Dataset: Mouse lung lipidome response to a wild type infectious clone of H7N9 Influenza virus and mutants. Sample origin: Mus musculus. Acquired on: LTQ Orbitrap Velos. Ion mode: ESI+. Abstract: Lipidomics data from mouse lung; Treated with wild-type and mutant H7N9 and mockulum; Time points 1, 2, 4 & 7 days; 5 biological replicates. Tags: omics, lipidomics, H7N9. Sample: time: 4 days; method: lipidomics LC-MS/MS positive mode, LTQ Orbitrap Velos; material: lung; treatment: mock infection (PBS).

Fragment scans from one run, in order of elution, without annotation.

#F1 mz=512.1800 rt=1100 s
strong (>30%): 449.1266 466.3086 467.1330
medium (5-30%): 299.0149 373.0287 375.0580 448.1264 493.3632 494.2919 495.3697

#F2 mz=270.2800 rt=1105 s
strong (>30%): 158.1949 252.2186 253.1866
medium (5-30%): 234.2907 235.2538 238.2991 242.2443

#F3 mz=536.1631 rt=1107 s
strong (>30%): 149.0442 281.0501 299.0606 415.0350
medium (5-30%): 167.0546 184.0724 221.0833 223.0625 344.9749 359.0273

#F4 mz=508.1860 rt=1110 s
strong (>30%): 371.0890 445.1216 463.0412
medium (5-30%): 148.9834 166.9420 223.0034 297.0377 461.9940
weak (<5%): 490.3156

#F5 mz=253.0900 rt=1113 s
strong (>30%): 195.0838 211.1020 217.1925 235.1702
medium (5-30%): 153.0773 169.0709 177.0505 193.1016 207.2177 236.0360

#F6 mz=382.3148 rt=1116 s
strong (>30%): 103.0542 175.1279 337.3831 364.3575
medium (5-30%): 322.2057 336.1530 346.4283 347.3625 365.1830
weak (<5%): 175.7981

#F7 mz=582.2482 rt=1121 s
strong (>30%): 377.0897 433.1518
medium (5-30%): 244.9965 321.0273

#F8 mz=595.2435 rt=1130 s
strong (>30%): 454.3979 532.4905 535.3517 536.6230 537.4147 542.5657 550.4068 576.8334 577.6287 578.4291

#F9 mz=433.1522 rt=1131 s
strong (>30%): 320.9128 322.9023 377.0929
medium (5-30%): 245.0220 279.1970 289.1763 335.1306 415.3911 416.2487 424.9284

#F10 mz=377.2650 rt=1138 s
strong (>30%): 147.0200 321.0276 377.2653
medium (5-30%): 165.0303 175.0149 241.0618
weak (<5%): 319.1924

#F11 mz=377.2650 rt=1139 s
strong (>30%): 321.0460 359.3685
medium (5-30%): 147.1098 247.2336 261.1386 317.3463 319.2138 322.1215 341.2698 360.2993

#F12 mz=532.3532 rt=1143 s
strong (>30%): 375.1709 431.2333
medium (5-30%): 319.1084 487.2956 532.3530
weak (<5%): 100.1119 473.2619

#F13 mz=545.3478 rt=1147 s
strong (>30%): 527.5233
medium (5-30%): 353.2367 387.2508 447.2271 482.4684 485.4138 486.4429 487.3707 509.5044 528.4747

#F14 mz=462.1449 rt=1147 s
strong (>30%): 100.1117 418.2376 419.2493
medium (5-30%): 120.9663 123.0797 195.0038 341.0183 341.3009 359.0267 401.2419

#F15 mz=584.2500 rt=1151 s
strong (>30%): 219.1533 220.1525 433.1490 567.4747
medium (5-30%): 434.2338 435.2730 521.5721 528.1777 539.2983 566.3573

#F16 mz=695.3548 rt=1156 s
strong (>30%): 184.1469 510.4675 610.2639 677.1301
medium (5-30%): 195.0022 575.6583 597.4857 632.5772 637.5054 678.3806

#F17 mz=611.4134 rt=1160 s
strong (>30%): 355.0684 356.0690
medium (5-30%): 149.0443 221.0833 222.0836 239.0944 285.0084 286.0086 299.0601 300.0614

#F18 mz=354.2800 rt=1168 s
strong (>30%): 103.0552 175.0361 337.1982
medium (5-30%): 267.0260 336.1633

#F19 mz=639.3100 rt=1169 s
strong (>30%): 527.1836 583.2463
medium (5-30%): 394.0880 395.0899 526.1810 582.2424 639.3090
weak (<5%): 393.0864 471.1201

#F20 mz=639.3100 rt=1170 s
strong (>30%): 582.3469 583.2230
medium (5-30%): 581.4833

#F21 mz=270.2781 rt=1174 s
strong (>30%): 158.1556 252.1987 253.2352
medium (5-30%): 234.2104
weak (<5%): 227.2698 235.2668

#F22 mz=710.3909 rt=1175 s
strong (>30%): 525.5151 637.3883 647.6873 665.5537 669.4216 692.3541 693.4916
medium (5-30%): 492.2760 612.1487 652.3204

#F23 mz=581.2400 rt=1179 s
strong (>30%): 525.1786 581.2411
medium (5-30%): 337.0233 393.0856 469.1165 526.1826

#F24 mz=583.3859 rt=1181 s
strong (>30%): 219.1734 527.1837
medium (5-30%): 338.0260 339.0272 394.0881 395.0903 471.1214 526.1812
weak (<5%): 337.0226

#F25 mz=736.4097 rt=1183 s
strong (>30%): 184.0227 637.4130 718.9218 736.4205
medium (5-30%): 185.0717 551.6229 673.3733 691.5885 719.7194
weak (<5%): 695.3525

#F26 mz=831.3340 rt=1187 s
strong (>30%): 116.9676 184.0721 195.0352
medium (5-30%): 182.0614 212.0939 429.2576 525.1547 526.1595 581.2236 810.7972

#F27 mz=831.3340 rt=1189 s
strong (>30%): 194.9734
medium (5-30%): 645.6780 646.6674 812.6509 813.6602
weak (<5%): 743.5210

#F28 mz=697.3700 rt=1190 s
strong (>30%): 637.3153
medium (5-30%): 599.5471 659.3792 679.5181

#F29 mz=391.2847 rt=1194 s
strong (>30%): 148.9894 279.1246
medium (5-30%): 113.0571 166.9751 251.0522 261.0866 373.2741

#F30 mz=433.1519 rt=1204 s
strong (>30%): 320.9431 335.1477 377.0122
medium (5-30%): 215.0546 271.1110 279.0597 322.8664 415.2932
weak (<5%): 222.9822 275.0268

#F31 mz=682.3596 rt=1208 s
strong (>30%): 581.2397 637.3021
medium (5-30%): 525.1768
weak (<5%): 393.0844

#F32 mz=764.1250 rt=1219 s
strong (>30%): 184.0234 578.6100 579.6958 745.6741 746.5287
medium (5-30%): 508.3077 623.6742 666.6008 706.5127 747.5659

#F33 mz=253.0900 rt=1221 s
strong (>30%): 195.0023 210.9677 235.1338
medium (5-30%): 136.9821 179.1501 193.0896 197.1055 207.2346 217.2200 225.2050

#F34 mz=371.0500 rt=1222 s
strong (>30%): 195.0353
medium (5-30%): 116.9678 268.9492 285.0088 310.9962 329.0067 355.0692 371.0535
weak (<5%): 353.0427

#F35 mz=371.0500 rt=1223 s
strong (>30%): 329.0054 355.0722
medium (5-30%): 195.0140 259.1709 353.0769
weak (<5%): 129.0100 147.0206

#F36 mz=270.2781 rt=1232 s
strong (>30%): 158.0946 252.2213 253.2410
medium (5-30%): 210.9889 225.2128 235.2445
weak (<5%): 206.2607 212.1245 215.8822

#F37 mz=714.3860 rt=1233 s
strong (>30%): 369.1810 557.2036 613.2660 669.3286
medium (5-30%): 283.2619 313.1186
weak (<5%): 181.0249 283.1085

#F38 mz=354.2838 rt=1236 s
strong (>30%): 103.0408 175.0722 337.2512
medium (5-30%): 267.0766
weak (<5%): 309.2650

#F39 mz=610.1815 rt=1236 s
strong (>30%): 149.0441 221.0832 281.0499 285.0083 299.0605 355.0681
medium (5-30%): 184.0723 239.0938 344.9748 400.9830

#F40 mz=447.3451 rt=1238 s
strong (>30%): 141.1006 289.1957 431.1224
medium (5-30%): 99.0573 307.1503 387.1359 429.2770 430.2127
weak (<5%): 391.1470 402.1366

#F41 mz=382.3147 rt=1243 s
strong (>30%): 103.0347 175.1151 337.1754 364.3245
medium (5-30%): 338.0469 346.2639 365.3613
weak (<5%): 290.3291 347.1672

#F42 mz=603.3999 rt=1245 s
strong (>30%): 545.3566
medium (5-30%): 585.5461

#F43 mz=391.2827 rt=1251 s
strong (>30%): 113.0836 148.9225 279.1054
medium (5-30%): 71.0578 166.9527 195.1078 251.0593 261.0834 373.2738
weak (<5%): 278.3115

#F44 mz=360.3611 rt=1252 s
strong (>30%): 240.2055 268.2712 315.1584 342.1956 343.1858
medium (5-30%): 119.0021 269.2031 297.1007 300.1307 325.1748

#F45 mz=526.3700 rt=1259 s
strong (>30%): 104.1066 184.0724 185.0761
medium (5-30%): 105.1099 186.0768 508.3637 526.3754
weak (<5%): 283.2620

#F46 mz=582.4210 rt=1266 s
strong (>30%): 524.4107 526.2814 564.4954
medium (5-30%): 283.1893 501.4142 519.3776 525.2374 527.2798 537.4467 565.5092

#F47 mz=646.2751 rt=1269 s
strong (>30%): 225.9345 506.3752 602.4437 628.3069
medium (5-30%): 305.9845 505.3448 507.4447 544.4479 629.3816 637.1982

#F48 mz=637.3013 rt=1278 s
strong (>30%): 525.1771 581.2396
medium (5-30%): 337.0220 393.0844 469.1149 637.3018

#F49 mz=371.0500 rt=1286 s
strong (>30%): 328.9563 355.0163
medium (5-30%): 194.9568 241.1576 259.0886 310.9991 353.1257
weak (<5%): 294.9323

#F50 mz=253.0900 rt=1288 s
strong (>30%): 195.0217 210.9676 235.1346
medium (5-30%): 155.1059 175.1055 193.0979 197.0635 207.1222 211.9418 217.2155

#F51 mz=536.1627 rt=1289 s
strong (>30%): 149.0442 281.0500 299.0605 415.0348
medium (5-30%): 167.0546 184.0724 221.0833 223.0624 344.9747 359.0271

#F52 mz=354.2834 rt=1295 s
strong (>30%): 103.0767 175.1659 337.2669
medium (5-30%): 267.0823 336.3312
weak (<5%): 309.2203

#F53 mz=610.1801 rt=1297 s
strong (>30%): 149.0442 221.0832 285.0084 299.0605 355.0683
medium (5-30%): 184.0724 239.0936 281.0497 344.9745 400.9828

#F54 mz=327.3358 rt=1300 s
strong (>30%): 98.9839
medium (5-30%): 174.9913
weak (<5%): 109.1005 233.0351

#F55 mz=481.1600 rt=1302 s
strong (>30%): 211.0179 229.0285 274.9893
medium (5-30%): 99.0261 112.9995 181.0076 215.0822 425.0922 481.1550
weak (<5%): 117.0365

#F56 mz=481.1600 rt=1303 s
strong (>30%): 228.9676 274.9585 425.0739
medium (5-30%): 210.9414 309.0433 369.1529 387.1714 463.3449

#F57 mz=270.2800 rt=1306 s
strong (>30%): 252.1777 253.1656
medium (5-30%): 158.1298 206.7708 210.1524 225.1371 234.2405 235.2982
weak (<5%): 226.2211

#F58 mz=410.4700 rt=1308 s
strong (>30%): 216.9682
medium (5-30%): 350.1561 365.3127 392.2890 393.2664
weak (<5%): 339.0349

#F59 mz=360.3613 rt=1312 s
strong (>30%): 360.3643
medium (5-30%): 268.3265 297.1617 315.1337 342.2300 343.2026
weak (<5%): 91.1075 100.1151 119.0168 316.1340

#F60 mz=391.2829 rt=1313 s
strong (>30%): 113.1035 148.9550 279.1414
medium (5-30%): 71.1030 166.9941 195.1758 261.0499 373.3953
